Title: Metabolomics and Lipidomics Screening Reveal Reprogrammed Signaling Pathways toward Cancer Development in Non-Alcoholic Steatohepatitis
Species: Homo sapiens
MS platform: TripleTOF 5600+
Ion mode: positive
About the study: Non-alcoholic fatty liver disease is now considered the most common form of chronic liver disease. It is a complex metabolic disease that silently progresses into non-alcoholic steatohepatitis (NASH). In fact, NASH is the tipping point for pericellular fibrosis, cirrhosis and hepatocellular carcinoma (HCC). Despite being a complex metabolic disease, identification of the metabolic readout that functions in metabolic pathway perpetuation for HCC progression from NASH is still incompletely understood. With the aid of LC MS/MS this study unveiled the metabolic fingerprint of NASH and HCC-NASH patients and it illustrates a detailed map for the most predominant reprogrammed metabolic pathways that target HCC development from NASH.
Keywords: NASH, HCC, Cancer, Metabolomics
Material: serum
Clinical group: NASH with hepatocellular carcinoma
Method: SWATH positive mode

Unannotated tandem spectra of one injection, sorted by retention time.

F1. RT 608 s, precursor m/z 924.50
903.0176 = 44%
903.5038 = 78%
904.2944 = 48%
905.3526 = 52%
908.2291 = 52%
908.8077 = 54%
910.5609 = 59%
911.5473 = 44%
911.7898 = 58%
913.4944 = 72%
913.9553 = 64%
914.4843 = 48%
919.4153 = 46%
922.4759 = 100%

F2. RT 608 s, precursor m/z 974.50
951.4471 = 72%
954.0706 = 62%
954.4221 = 69%
954.5712 = 65%
956.6030 = 65%
957.5052 = 100%
960.6015 = 70%
961.5795 = 81%
963.8311 = 69%
964.3760 = 73%
966.1579 = 71%
967.2885 = 65%
967.4983 = 67%
970.1465 = 71%

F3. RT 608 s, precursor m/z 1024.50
1001.0755 = 69%
1001.3843 = 65%
1003.0932 = 100%
1003.9570 = 61%
1008.4200 = 56%
1011.0737 = 56%
1011.3051 = 96%
1014.9259 = 67%
1015.8483 = 61%
1016.3745 = 69%
1020.3839 = 88%
1021.4933 = 55%
1022.1801 = 59%
1022.5533 = 55%

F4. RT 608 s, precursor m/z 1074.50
1050.5731 = 69%
1051.0675 = 62%
1051.3308 = 63%
1051.5668 = 59%
1054.2964 = 57%
1054.8151 = 84%
1055.0920 = 100%
1055.3329 = 97%
1055.5819 = 55%
1056.5986 = 60%
1065.3281 = 54%
1069.5474 = 53%
1070.5676 = 69%
1071.0435 = 53%

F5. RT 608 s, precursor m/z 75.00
51.0242 = 4%
52.0225 = 3%
53.0031 = 10%
53.0383 = 3%
55.0542 = 3%
57.0586 = 3%
59.0511 = 100%
60.0511 = 4%
60.0806 = 5%
61.0395 = 22%
68.0581 = 5%
69.0451 = 24%
70.0432 = 5%
70.0664 = 7%

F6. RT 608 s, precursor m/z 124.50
55.0539 = 7%
58.0644 = 64%
59.0481 = 11%
59.0713 = 20%
65.0381 = 14%
70.0645 = 6%
72.0793 = 10%
73.0637 = 7%
77.0377 = 8%
108.0781 = 5%
117.0566 = 7%
118.0846 = 100%
119.0873 = 11%
121.0281 = 10%

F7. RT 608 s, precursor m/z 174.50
77.0374 = 3%
93.0658 = 2%
103.0518 = 6%
117.0566 = 2%
128.0513 = 3%
130.0648 = 100%
131.0676 = 13%
133.0652 = 2%
135.0420 = 3%
135.1005 = 2%
149.0219 = 5%
161.1014 = 2%
162.1119 = 6%
163.0400 = 2%

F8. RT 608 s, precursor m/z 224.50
73.0661 = 26%
93.0686 = 28%
135.1152 = 22%
149.0238 = 93%
159.0670 = 42%
161.0956 = 24%
165.0557 = 38%
177.0563 = 27%
205.1609 = 100%
207.1614 = 31%
217.1059 = 37%
218.2119 = 62%
219.1790 = 30%
220.1833 = 59%

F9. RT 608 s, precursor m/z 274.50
85.0268 = 15%
149.0217 = 100%
150.0256 = 12%
197.0724 = 8%
212.0972 = 9%
213.1008 = 13%
225.1043 = 12%
226.0706 = 20%
227.1187 = 18%
229.0935 = 9%
240.0905 = 14%
241.0946 = 43%
255.1114 = 32%
271.1413 = 16%

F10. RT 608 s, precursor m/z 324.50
191.0808 = 13%
212.0941 = 13%
213.1006 = 17%
226.0729 = 33%
227.1151 = 16%
229.0948 = 16%
240.0880 = 19%
241.0957 = 100%
242.0989 = 19%
255.1104 = 38%
283.1061 = 92%
284.1106 = 26%
301.1172 = 69%
302.1203 = 25%

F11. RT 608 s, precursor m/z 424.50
112.8971 = 24%
138.0549 = 25%
149.0309 = 18%
221.0844 = 18%
295.1072 = 19%
299.0975 = 18%
299.1417 = 100%
300.1454 = 25%
301.1315 = 23%
393.0862 = 32%
394.0885 = 17%
409.0569 = 26%
412.2836 = 29%
413.2742 = 20%

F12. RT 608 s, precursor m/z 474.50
140.0669 = 32%
147.0657 = 33%
221.0830 = 37%
337.0927 = 43%
341.0190 = 62%
369.1220 = 32%
412.2857 = 31%
429.0836 = 62%
430.2934 = 32%
431.0905 = 33%
445.1173 = 100%
447.1209 = 36%
464.1912 = 58%
471.2706 = 49%

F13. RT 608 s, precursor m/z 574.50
89.0599 = 68%
133.0849 = 85%
324.0573 = 52%
371.1035 = 52%
383.0087 = 49%
393.0854 = 94%
396.0378 = 100%
547.3016 = 58%
553.2673 = 71%
563.2974 = 53%
565.2536 = 53%
569.2469 = 56%
569.3068 = 51%
571.2885 = 63%

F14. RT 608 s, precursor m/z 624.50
133.0839 = 19%
221.0800 = 18%
301.1167 = 32%
355.0661 = 55%
356.0717 = 19%
468.2460 = 28%
593.3307 = 46%
610.1830 = 100%
611.1832 = 54%
611.3408 = 69%
612.1861 = 35%
612.3459 = 27%
613.1895 = 24%
613.3160 = 24%

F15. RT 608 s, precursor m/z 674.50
323.0995 = 35%
355.1248 = 100%
356.1273 = 22%
357.1348 = 13%
430.2996 = 12%
466.3102 = 12%
655.3170 = 26%
657.3391 = 13%
659.3690 = 10%
664.3448 = 17%
664.4113 = 10%
665.3164 = 10%
667.2588 = 21%
669.3723 = 10%

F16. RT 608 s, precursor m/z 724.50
371.1024 = 100%
372.1046 = 24%
373.1050 = 19%
377.1102 = 14%
393.0817 = 20%
701.3773 = 18%
702.3768 = 15%
703.2269 = 18%
703.3776 = 13%
708.4311 = 23%
713.3876 = 13%
715.2983 = 33%
716.2932 = 14%
717.2941 = 13%

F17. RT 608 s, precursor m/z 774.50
409.0638 = 20%
751.4736 = 47%
753.2507 = 20%
758.2371 = 36%
759.2313 = 32%
759.3876 = 36%
760.2012 = 26%
761.4025 = 30%
767.3192 = 25%
768.4874 = 100%
769.3492 = 22%
769.5026 = 41%
770.4080 = 20%
771.3763 = 30%

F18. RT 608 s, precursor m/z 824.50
795.5056 = 75%
801.3740 = 44%
803.4021 = 54%
804.4197 = 40%
806.7045 = 33%
807.4932 = 34%
808.8335 = 52%
812.3990 = 38%
812.5169 = 79%
814.9688 = 40%
816.6954 = 37%
817.4727 = 100%
818.4711 = 57%
819.2991 = 44%

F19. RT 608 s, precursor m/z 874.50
838.3156 = 63%
855.1281 = 59%
859.0768 = 67%
861.1390 = 53%
861.3672 = 60%
862.5164 = 68%
865.2933 = 54%
868.5309 = 68%
869.4255 = 62%
869.5339 = 77%
869.9535 = 83%
870.5125 = 100%
871.0270 = 53%
872.5216 = 53%

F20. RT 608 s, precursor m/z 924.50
902.5501 = 56%
903.5012 = 73%
904.5382 = 75%
906.2328 = 91%
907.5102 = 54%
908.5441 = 66%
909.3218 = 58%
909.4813 = 100%
913.3434 = 53%
913.4648 = 58%
914.2210 = 53%
916.5399 = 53%
920.5717 = 60%
921.5419 = 70%

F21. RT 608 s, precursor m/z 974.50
951.5885 = 59%
958.5751 = 73%
959.1053 = 57%
959.3511 = 85%
960.5789 = 59%
964.1107 = 100%
965.0931 = 57%
967.5728 = 74%
968.5934 = 65%
970.1594 = 57%
970.5696 = 57%
971.3372 = 58%
971.5817 = 82%
972.2876 = 65%

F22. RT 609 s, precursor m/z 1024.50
1001.4221 = 67%
1002.8689 = 91%
1004.8410 = 58%
1011.3351 = 73%
1012.5744 = 79%
1013.6112 = 66%
1014.5901 = 100%
1015.3837 = 79%
1016.3649 = 98%
1018.1050 = 58%
1019.3909 = 64%
1019.6096 = 82%
1019.8925 = 68%
1020.6292 = 74%

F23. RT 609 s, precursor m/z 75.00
51.0202 = 4%
53.0006 = 8%
53.0376 = 3%
55.0518 = 5%
58.0623 = 6%
59.0484 = 100%
60.0784 = 5%
61.0370 = 25%
63.9948 = 2%
65.0369 = 4%
69.0436 = 33%
70.0650 = 4%
72.0430 = 5%
72.0770 = 5%

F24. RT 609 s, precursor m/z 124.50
58.0637 = 84%
59.0479 = 11%
59.0713 = 30%
65.0367 = 9%
70.0637 = 13%
72.0777 = 8%
73.0637 = 7%
77.0352 = 13%
91.0540 = 11%
114.0675 = 6%
114.0881 = 7%
118.0841 = 100%
119.0876 = 10%
121.0895 = 7%

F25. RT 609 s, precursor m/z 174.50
55.0541 = 2%
77.0394 = 3%
91.0537 = 2%
103.0549 = 6%
117.0621 = 2%
128.0540 = 3%
130.0661 = 100%
131.0697 = 12%
133.0639 = 2%
135.0452 = 3%
149.0258 = 4%
162.1137 = 5%
163.0391 = 2%
163.1280 = 2%

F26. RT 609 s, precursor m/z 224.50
73.0647 = 38%
121.0633 = 30%
129.0693 = 29%
149.0218 = 100%
159.0653 = 44%
165.0564 = 54%
198.1450 = 32%
203.1440 = 31%
205.1570 = 74%
207.1632 = 48%
217.1083 = 34%
218.2095 = 61%
220.1847 = 38%
222.1160 = 30%

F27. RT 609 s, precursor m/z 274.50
85.0271 = 14%
149.0210 = 100%
150.0250 = 12%
211.0884 = 8%
213.1017 = 8%
225.0988 = 8%
226.0719 = 16%
227.1214 = 16%
229.0955 = 8%
240.0906 = 10%
241.0950 = 41%
245.0697 = 6%
255.1107 = 28%
271.1398 = 10%

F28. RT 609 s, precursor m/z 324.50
191.0799 = 15%
212.0915 = 15%
213.0995 = 20%
226.0711 = 33%
229.0955 = 20%
240.0859 = 21%
241.0946 = 100%
242.0980 = 19%
255.1112 = 38%
283.1054 = 94%
284.1083 = 35%
301.1150 = 72%
302.1181 = 30%
303.1159 = 13%

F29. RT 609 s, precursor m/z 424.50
133.0854 = 11%
149.0269 = 11%
221.0832 = 11%
296.0762 = 15%
299.1399 = 100%
300.1464 = 23%
312.0492 = 17%
359.1187 = 11%
384.0849 = 12%
393.0873 = 22%
403.1814 = 10%
406.0558 = 13%
409.0551 = 16%
413.2701 = 10%

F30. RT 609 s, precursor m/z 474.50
221.0853 = 40%
341.0201 = 100%
342.0194 = 47%
412.2809 = 37%
429.0918 = 65%
430.2965 = 48%
445.1222 = 92%
446.1263 = 63%
447.1260 = 51%
448.3080 = 37%
462.1533 = 46%
464.1960 = 65%
466.3177 = 38%
471.2621 = 36%

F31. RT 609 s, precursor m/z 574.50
89.0590 = 54%
133.0841 = 78%
221.0820 = 53%
396.0417 = 100%
540.3184 = 46%
553.2431 = 69%
555.0598 = 89%
558.2998 = 64%
559.2614 = 73%
562.3398 = 53%
563.2185 = 50%
565.2642 = 66%
567.2554 = 73%
569.2809 = 95%

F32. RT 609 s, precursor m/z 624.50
301.1172 = 30%
355.0662 = 60%
468.2504 = 31%
593.3304 = 54%
594.3343 = 30%
604.3509 = 25%
608.3648 = 22%
609.3220 = 23%
610.1880 = 100%
611.1843 = 60%
611.3414 = 99%
612.1804 = 49%
612.3445 = 28%
613.3273 = 27%

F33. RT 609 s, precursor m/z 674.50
323.0995 = 23%
333.1461 = 14%
355.1281 = 100%
356.1299 = 24%
357.1335 = 14%
430.2953 = 40%
466.3191 = 36%
642.3470 = 12%
655.2908 = 17%
657.3337 = 13%
659.3710 = 18%
663.4134 = 12%
664.3313 = 32%
664.4075 = 20%

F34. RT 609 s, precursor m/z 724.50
371.1000 = 100%
372.1055 = 19%
373.1051 = 17%
377.1050 = 17%
393.0783 = 22%
691.4087 = 15%
701.3739 = 26%
703.3857 = 12%
704.3967 = 13%
707.4271 = 23%
708.4330 = 25%
715.2864 = 49%
716.2932 = 30%
717.3479 = 15%

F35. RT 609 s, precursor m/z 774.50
724.4767 = 26%
742.7026 = 26%
751.4808 = 46%
752.4660 = 36%
753.3039 = 41%
753.4683 = 44%
758.2184 = 60%
759.3650 = 36%
760.2461 = 45%
761.3881 = 51%
763.2849 = 29%
768.4971 = 100%
769.3268 = 29%
769.4893 = 63%

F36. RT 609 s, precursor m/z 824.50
795.4923 = 53%
803.4103 = 68%
804.4813 = 37%
805.4246 = 34%
806.4271 = 53%
809.3076 = 34%
812.5244 = 96%
813.5102 = 43%
815.4366 = 39%
816.9046 = 35%
817.4751 = 100%
818.4760 = 49%
819.4696 = 34%
824.5005 = 34%

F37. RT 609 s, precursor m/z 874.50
859.3030 = 61%
859.8994 = 57%
860.3184 = 100%
860.5046 = 86%
860.7348 = 69%
861.4911 = 65%
862.4730 = 65%
868.4814 = 64%
868.7335 = 69%
869.4691 = 94%
869.9470 = 68%
870.4594 = 66%
870.9365 = 59%
871.4611 = 72%

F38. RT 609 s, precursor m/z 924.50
900.5576 = 62%
903.4905 = 66%
905.7701 = 69%
907.2615 = 79%
908.8306 = 100%
909.2579 = 85%
909.5621 = 83%
909.7900 = 79%
912.5347 = 62%
914.5410 = 61%
915.7446 = 68%
918.0831 = 87%
920.5217 = 63%
921.3138 = 70%

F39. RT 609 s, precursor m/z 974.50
956.9321 = 66%
957.3605 = 77%
958.5750 = 82%
959.5839 = 58%
962.1146 = 51%
962.5199 = 51%
964.3441 = 94%
964.6085 = 56%
964.8604 = 73%
965.3583 = 53%
967.3456 = 53%
967.5629 = 100%
969.0624 = 57%
972.3647 = 53%

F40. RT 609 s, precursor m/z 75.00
52.9992 = 7%
53.0384 = 6%
55.0533 = 4%
56.0497 = 5%
58.0280 = 6%
58.0645 = 6%
58.8873 = 6%
59.0495 = 100%
60.0511 = 19%
60.0799 = 6%
61.0324 = 24%
69.0451 = 23%
72.0868 = 5%
73.0641 = 5%

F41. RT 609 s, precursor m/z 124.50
56.0491 = 6%
58.0659 = 73%
59.0495 = 11%
59.0734 = 25%
65.0387 = 11%
70.0666 = 12%
73.0649 = 10%
77.0394 = 10%
91.0546 = 7%
93.0545 = 6%
114.0913 = 7%
118.0872 = 100%
119.0891 = 10%
121.0293 = 8%

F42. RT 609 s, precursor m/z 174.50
77.0361 = 4%
84.9578 = 2%
91.0522 = 2%
103.0515 = 9%
128.0517 = 2%
130.0648 = 100%
131.0683 = 14%
133.0636 = 3%
135.0438 = 5%
149.0257 = 7%
157.0963 = 3%
162.1136 = 9%
163.0406 = 2%
170.0972 = 2%

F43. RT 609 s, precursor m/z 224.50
73.0654 = 38%
77.0379 = 32%
91.0527 = 42%
93.0692 = 46%
149.0223 = 100%
159.0686 = 34%
165.0552 = 45%
203.1327 = 27%
205.1562 = 76%
207.1637 = 29%
217.1046 = 29%
218.2086 = 50%
219.1820 = 25%
220.1779 = 31%

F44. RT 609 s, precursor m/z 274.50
85.0271 = 10%
149.0231 = 100%
150.0253 = 7%
198.0782 = 5%
205.0868 = 5%
212.0949 = 7%
213.1004 = 5%
225.0997 = 5%
226.0739 = 12%
227.1224 = 11%
240.0936 = 6%
241.0981 = 28%
255.1128 = 23%
271.1419 = 12%

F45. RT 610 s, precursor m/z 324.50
191.0812 = 16%
212.0949 = 14%
213.1014 = 22%
226.0738 = 31%
227.1166 = 16%
229.0963 = 21%
240.0900 = 22%
241.0962 = 91%
242.1001 = 30%
255.1117 = 38%
283.1062 = 100%
284.1098 = 38%
301.1165 = 76%
302.1198 = 32%

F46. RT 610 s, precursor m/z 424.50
89.0581 = 10%
133.0840 = 10%
149.0277 = 14%
221.0849 = 16%
295.1021 = 13%
299.1411 = 100%
300.1506 = 14%
312.0499 = 11%
371.1126 = 11%
384.0784 = 16%
393.0832 = 16%
409.0526 = 17%
409.1815 = 10%
412.2802 = 10%

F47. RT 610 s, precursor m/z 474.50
221.0846 = 38%
337.0918 = 50%
341.0185 = 91%
342.0203 = 34%
369.1259 = 33%
412.2866 = 45%
422.0414 = 32%
429.0843 = 76%
430.0920 = 45%
430.2958 = 79%
445.1181 = 100%
446.1165 = 43%
464.1951 = 45%
471.2621 = 84%

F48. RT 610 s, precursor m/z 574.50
133.0855 = 80%
324.0571 = 49%
363.0499 = 52%
371.1005 = 59%
377.1125 = 48%
396.0396 = 70%
543.2806 = 51%
553.2987 = 62%
554.2639 = 52%
555.0529 = 76%
560.3382 = 53%
563.2262 = 59%
567.2228 = 52%
569.2906 = 100%

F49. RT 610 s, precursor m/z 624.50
133.0862 = 20%
221.0825 = 25%
301.1241 = 19%
355.0741 = 54%
356.0736 = 19%
468.2479 = 27%
593.3279 = 32%
610.1893 = 84%
610.3354 = 21%
611.1884 = 51%
611.3434 = 100%
612.1879 = 34%
612.3561 = 38%
613.3346 = 20%

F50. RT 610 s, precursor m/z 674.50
323.0995 = 40%
355.1275 = 100%
356.1322 = 19%
412.2852 = 23%
430.2929 = 56%
431.2976 = 15%
448.3068 = 14%
466.3165 = 37%
642.3439 = 32%
657.3311 = 19%
659.3675 = 28%
660.3728 = 14%
664.3325 = 39%
664.4048 = 16%

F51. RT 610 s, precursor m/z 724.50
371.1018 = 100%
372.1000 = 30%
373.1032 = 19%
393.0818 = 21%
699.2817 = 13%
701.3699 = 26%
702.3705 = 20%
703.2368 = 20%
703.3871 = 18%
707.4415 = 13%
708.4337 = 24%
713.3815 = 20%
715.2866 = 58%
716.2901 = 13%

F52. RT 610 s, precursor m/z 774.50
436.1841 = 22%
751.4642 = 46%
752.4660 = 34%
757.3734 = 22%
758.2402 = 36%
759.2134 = 37%
759.3819 = 32%
761.3867 = 16%
765.3069 = 16%
766.4196 = 18%
768.4896 = 100%
769.2875 = 27%
769.4872 = 54%
771.3548 = 18%

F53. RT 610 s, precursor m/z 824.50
796.4863 = 28%
801.4183 = 49%
802.3340 = 31%
803.3159 = 31%
803.4102 = 60%
805.4272 = 45%
812.4027 = 33%
812.5239 = 100%
813.5301 = 51%
816.2974 = 43%
817.4557 = 80%
818.4533 = 34%
821.4802 = 31%
822.2792 = 27%

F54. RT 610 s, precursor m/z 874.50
579.5324 = 31%
851.2807 = 32%
852.2604 = 36%
852.8022 = 49%
860.3315 = 63%
861.1370 = 35%
861.3069 = 44%
863.7457 = 39%
865.3306 = 36%
868.5163 = 83%
869.4911 = 100%
870.5298 = 46%
871.4880 = 42%
871.6884 = 41%

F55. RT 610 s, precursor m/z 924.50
903.5439 = 67%
904.3693 = 78%
904.5588 = 66%
905.1717 = 72%
905.4783 = 67%
906.8514 = 72%
908.2750 = 100%
908.3693 = 58%
908.7863 = 58%
914.4861 = 72%
915.5528 = 71%
919.3360 = 82%
920.3693 = 64%
922.7437 = 75%

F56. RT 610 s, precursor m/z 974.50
952.2116 = 65%
952.5992 = 68%
957.4647 = 58%
958.3456 = 62%
958.5018 = 50%
960.9794 = 51%
964.1387 = 55%
964.3633 = 57%
964.5930 = 57%
967.0703 = 57%
968.7838 = 53%
969.5599 = 100%
970.3308 = 64%
971.4172 = 68%

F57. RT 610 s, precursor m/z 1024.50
995.6085 = 78%
1005.0257 = 99%
1005.5289 = 58%
1006.4150 = 63%
1009.0240 = 100%
1009.3832 = 58%
1012.5519 = 73%
1012.8848 = 68%
1014.6129 = 58%
1016.2822 = 61%
1018.0036 = 71%
1019.1776 = 68%
1019.6179 = 98%
1020.3583 = 58%

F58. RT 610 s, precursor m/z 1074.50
1051.3624 = 81%
1051.5885 = 64%
1052.4254 = 52%
1054.5840 = 50%
1054.8431 = 61%
1055.0905 = 100%
1055.8146 = 75%
1058.6405 = 66%
1064.5728 = 60%
1064.8309 = 100%
1065.5833 = 54%
1066.3453 = 73%
1067.5724 = 67%
1071.0875 = 52%

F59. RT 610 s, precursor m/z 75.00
51.0206 = 5%
53.0001 = 10%
53.0401 = 4%
56.0508 = 8%
58.0634 = 5%
59.0497 = 100%
60.0521 = 22%
60.0790 = 10%
60.9833 = 3%
61.0341 = 12%
65.0390 = 5%
69.0428 = 19%
70.0656 = 7%
71.0481 = 4%

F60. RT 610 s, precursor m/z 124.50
55.0541 = 6%
58.0660 = 68%
59.0512 = 9%
59.0733 = 19%
65.0395 = 9%
70.0661 = 10%
72.0813 = 6%
73.0660 = 9%
77.0379 = 11%
91.0561 = 6%
103.0541 = 7%
118.0870 = 100%
119.0872 = 7%
122.0983 = 6%

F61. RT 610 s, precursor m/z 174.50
77.0369 = 4%
103.0537 = 7%
128.0506 = 3%
130.0639 = 100%
131.0674 = 16%
133.0646 = 4%
135.0425 = 4%
135.1041 = 3%
149.0214 = 6%
150.1291 = 2%
156.0802 = 2%
162.1100 = 10%
163.0369 = 3%
163.1201 = 2%

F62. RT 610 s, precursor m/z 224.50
73.0643 = 36%
91.0528 = 32%
149.0224 = 100%
151.0900 = 33%
159.0622 = 37%
165.0544 = 41%
198.1475 = 24%
205.1567 = 79%
206.0856 = 33%
207.1551 = 60%
217.1061 = 55%
218.2090 = 48%
220.1808 = 47%
222.1117 = 32%

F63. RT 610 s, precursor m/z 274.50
85.0275 = 10%
149.0233 = 100%
150.0260 = 8%
205.0851 = 5%
212.1127 = 6%
213.1015 = 5%
225.1032 = 7%
226.0744 = 9%
227.1241 = 14%
239.0991 = 5%
240.0945 = 8%
241.0982 = 26%
255.1134 = 17%
271.1430 = 7%

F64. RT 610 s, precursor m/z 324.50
191.0819 = 15%
212.0956 = 14%
213.1012 = 21%
226.0745 = 38%
229.0973 = 21%
240.0899 = 17%
241.0973 = 98%
242.1024 = 28%
255.1125 = 42%
283.1071 = 100%
284.1091 = 37%
301.1178 = 82%
302.1196 = 25%
303.1242 = 14%

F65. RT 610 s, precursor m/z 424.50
149.0317 = 16%
207.0297 = 19%
221.0822 = 19%
295.1013 = 18%
299.1360 = 100%
300.1409 = 16%
312.0479 = 21%
359.1184 = 18%
377.1054 = 17%
384.0810 = 29%
393.0758 = 24%
409.0504 = 24%
411.1089 = 18%
412.2824 = 28%

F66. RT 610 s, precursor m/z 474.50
221.0785 = 42%
299.1358 = 36%
337.0962 = 47%
341.0164 = 100%
343.0156 = 41%
429.0896 = 66%
430.0910 = 38%
445.1163 = 90%
446.1195 = 54%
459.1681 = 36%
461.1921 = 53%
464.1924 = 70%
464.2922 = 45%
471.2642 = 46%

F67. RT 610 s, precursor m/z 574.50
133.0873 = 80%
195.1258 = 44%
283.1816 = 43%
355.1262 = 82%
396.0476 = 100%
543.2941 = 45%
551.3187 = 58%
553.3231 = 63%
555.0616 = 71%
557.4667 = 44%
560.3229 = 60%
561.1965 = 42%
565.2703 = 82%
569.3087 = 77%

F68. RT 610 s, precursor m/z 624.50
133.0853 = 26%
301.1221 = 30%
355.0680 = 48%
468.2502 = 43%
593.3332 = 62%
606.3570 = 24%
609.3199 = 29%
610.1843 = 100%
611.1791 = 75%
611.3355 = 97%
612.1804 = 62%
612.3428 = 46%
613.3169 = 29%
615.4490 = 23%

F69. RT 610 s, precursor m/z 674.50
323.0997 = 28%
355.1259 = 100%
356.1275 = 23%
412.2857 = 39%
430.2950 = 77%
431.2970 = 23%
466.3145 = 58%
642.3447 = 49%
643.3494 = 23%
657.3362 = 28%
659.3679 = 53%
660.3698 = 19%
664.3282 = 69%
665.3326 = 22%

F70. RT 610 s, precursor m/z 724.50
371.0989 = 100%
372.1007 = 18%
373.1038 = 16%
701.3640 = 24%
703.3749 = 14%
705.2242 = 13%
707.4450 = 18%
708.4213 = 28%
712.2466 = 16%
713.2032 = 13%
713.3224 = 12%
713.3848 = 14%
715.2881 = 32%
716.3048 = 18%

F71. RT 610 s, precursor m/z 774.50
751.4641 = 32%
752.4560 = 33%
753.3343 = 24%
754.4625 = 27%
757.3692 = 24%
758.2370 = 35%
759.2079 = 30%
759.3663 = 39%
761.3757 = 23%
762.3895 = 27%
763.3078 = 21%
763.4105 = 23%
768.4863 = 100%
769.4875 = 44%

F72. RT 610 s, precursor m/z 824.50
795.5013 = 56%
803.3951 = 68%
804.4228 = 54%
808.8214 = 53%
810.8543 = 36%
811.4800 = 48%
812.3392 = 57%
812.5180 = 93%
813.5222 = 71%
815.4135 = 51%
815.9232 = 42%
817.4076 = 54%
817.4777 = 100%
819.4304 = 47%

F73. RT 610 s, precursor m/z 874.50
851.4537 = 13%
854.0643 = 18%
860.1250 = 17%
860.3331 = 12%
860.5332 = 20%
861.3391 = 18%
862.2736 = 14%
863.4996 = 13%
868.4935 = 100%
869.4944 = 38%
870.5050 = 19%
871.3194 = 19%
871.4760 = 19%
871.8709 = 19%

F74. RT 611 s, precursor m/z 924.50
901.9135 = 69%
902.3730 = 71%
904.3295 = 87%
904.8013 = 85%
913.3531 = 74%
913.4655 = 81%
913.9703 = 69%
914.5627 = 100%
915.0454 = 69%
915.3673 = 67%
916.3246 = 91%
917.3445 = 100%
920.3286 = 81%
921.4377 = 76%

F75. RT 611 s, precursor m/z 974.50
953.0811 = 72%
955.3867 = 90%
955.7569 = 72%
956.2044 = 72%
957.9340 = 79%
960.1334 = 81%
960.5764 = 84%
961.0603 = 67%
964.3539 = 75%
967.9589 = 89%
968.0945 = 77%
969.4634 = 86%
971.4094 = 68%
972.5897 = 100%

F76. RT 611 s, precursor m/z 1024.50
992.8732 = 52%
1000.4588 = 84%
1002.3654 = 55%
1002.8422 = 56%
1005.4284 = 56%
1006.0756 = 52%
1008.8850 = 57%
1012.7249 = 71%
1014.3784 = 93%
1014.5563 = 67%
1016.5646 = 77%
1019.6108 = 59%
1020.1243 = 100%
1021.1801 = 53%

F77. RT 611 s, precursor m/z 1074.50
1051.5970 = 53%
1053.3488 = 60%
1054.0854 = 52%
1055.0857 = 65%
1055.3402 = 83%
1059.0768 = 61%
1059.3240 = 54%
1064.3252 = 90%
1064.5819 = 100%
1064.8313 = 68%
1065.0731 = 66%
1065.3323 = 97%
1070.0891 = 75%
1070.8109 = 53%

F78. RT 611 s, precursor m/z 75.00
53.0027 = 9%
53.0431 = 6%
54.0045 = 6%
55.0542 = 6%
56.0465 = 3%
58.0651 = 2%
59.0517 = 100%
60.0519 = 6%
60.0800 = 10%
61.0368 = 24%
69.0436 = 14%
70.0641 = 6%
72.0455 = 5%
73.0639 = 5%

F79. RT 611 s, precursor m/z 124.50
58.0641 = 71%
59.0487 = 11%
59.0724 = 17%
65.0376 = 12%
70.0643 = 6%
72.0801 = 6%
73.0645 = 6%
77.0359 = 7%
81.0703 = 5%
91.0542 = 6%
103.0543 = 7%
118.0854 = 100%
119.0910 = 15%
121.0296 = 9%

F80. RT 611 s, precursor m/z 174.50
55.0532 = 2%
77.0383 = 4%
103.0532 = 8%
117.0566 = 2%
128.0490 = 3%
130.0635 = 100%
131.0661 = 16%
135.0412 = 4%
146.0867 = 2%
149.0234 = 7%
157.0941 = 3%
162.1096 = 8%
163.0375 = 2%
170.0946 = 2%

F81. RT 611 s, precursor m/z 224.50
73.0638 = 39%
91.0551 = 34%
93.0697 = 47%
111.1154 = 28%
117.0697 = 27%
145.1012 = 31%
149.0221 = 99%
159.0658 = 47%
160.0746 = 25%
165.0562 = 47%
205.1584 = 100%
207.1598 = 48%
218.2145 = 28%
220.1819 = 26%

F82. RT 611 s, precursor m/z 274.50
85.0286 = 10%
149.0240 = 100%
150.0285 = 12%
205.0863 = 11%
211.1236 = 5%
213.1038 = 7%
225.1066 = 5%
226.0762 = 9%
227.1255 = 11%
229.0982 = 6%
241.0989 = 29%
255.1156 = 17%
259.1529 = 5%
271.1464 = 6%

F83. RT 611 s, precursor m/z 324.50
191.0823 = 16%
212.0943 = 17%
213.1040 = 19%
226.0748 = 33%
229.0979 = 22%
240.0893 = 19%
241.0986 = 100%
242.1008 = 24%
255.1134 = 37%
283.1088 = 90%
284.1128 = 30%
301.1198 = 67%
302.1231 = 23%
303.1194 = 17%

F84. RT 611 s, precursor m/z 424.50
133.0852 = 21%
271.1483 = 18%
299.1387 = 100%
300.1392 = 20%
312.0497 = 17%
321.1230 = 20%
384.0746 = 17%
393.0807 = 22%
398.3410 = 17%
400.3448 = 17%
405.1658 = 16%
409.0581 = 21%
412.2766 = 28%
415.2636 = 17%

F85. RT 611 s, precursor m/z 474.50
133.0831 = 39%
337.0948 = 41%
341.0133 = 100%
343.0155 = 30%
422.0351 = 38%
424.1475 = 33%
429.0875 = 80%
430.2955 = 42%
445.1164 = 59%
446.1249 = 31%
453.2123 = 54%
464.1849 = 70%
465.1961 = 32%
471.2503 = 47%

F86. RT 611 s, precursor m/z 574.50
133.0849 = 68%
324.0595 = 56%
355.1290 = 81%
371.1015 = 73%
396.0422 = 100%
551.2356 = 70%
552.2253 = 70%
553.2672 = 62%
555.0527 = 75%
559.2927 = 53%
564.3583 = 64%
565.2579 = 68%
567.2641 = 82%
569.2800 = 60%

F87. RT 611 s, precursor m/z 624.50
301.1211 = 28%
355.0677 = 61%
468.2474 = 21%
593.3292 = 37%
604.3401 = 32%
607.2901 = 24%
609.3229 = 35%
610.1785 = 100%
611.1823 = 57%
611.3361 = 88%
612.1836 = 39%
612.3422 = 35%
613.3345 = 29%
617.2565 = 27%

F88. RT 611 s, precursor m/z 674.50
323.0972 = 34%
355.1241 = 100%
412.2802 = 31%
430.2911 = 74%
431.2987 = 23%
466.3090 = 73%
642.3476 = 47%
643.3549 = 23%
655.3080 = 25%
659.3658 = 45%
660.3763 = 23%
663.4261 = 26%
664.3348 = 70%
665.3226 = 25%

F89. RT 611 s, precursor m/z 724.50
371.1021 = 100%
372.1018 = 26%
393.0838 = 23%
691.4136 = 23%
701.3601 = 22%
703.3694 = 18%
707.4420 = 31%
708.4398 = 28%
712.2568 = 24%
713.3450 = 24%
715.2944 = 36%
716.2949 = 26%
717.3231 = 23%
719.2518 = 25%

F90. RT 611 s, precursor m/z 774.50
751.4613 = 54%
752.4435 = 50%
753.3673 = 29%
757.3453 = 33%
758.2277 = 26%
759.2376 = 28%
759.3886 = 43%
760.2219 = 25%
761.4084 = 33%
768.4896 = 100%
768.8839 = 38%
769.5041 = 55%
770.3781 = 33%
771.3679 = 27%

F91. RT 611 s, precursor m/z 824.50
301.1180 = 18%
795.8704 = 22%
801.2385 = 20%
803.4017 = 50%
806.0638 = 19%
807.2889 = 24%
808.4326 = 18%
812.5298 = 100%
813.5259 = 35%
814.3689 = 24%
814.5195 = 19%
815.4553 = 21%
817.4741 = 46%
818.4724 = 53%
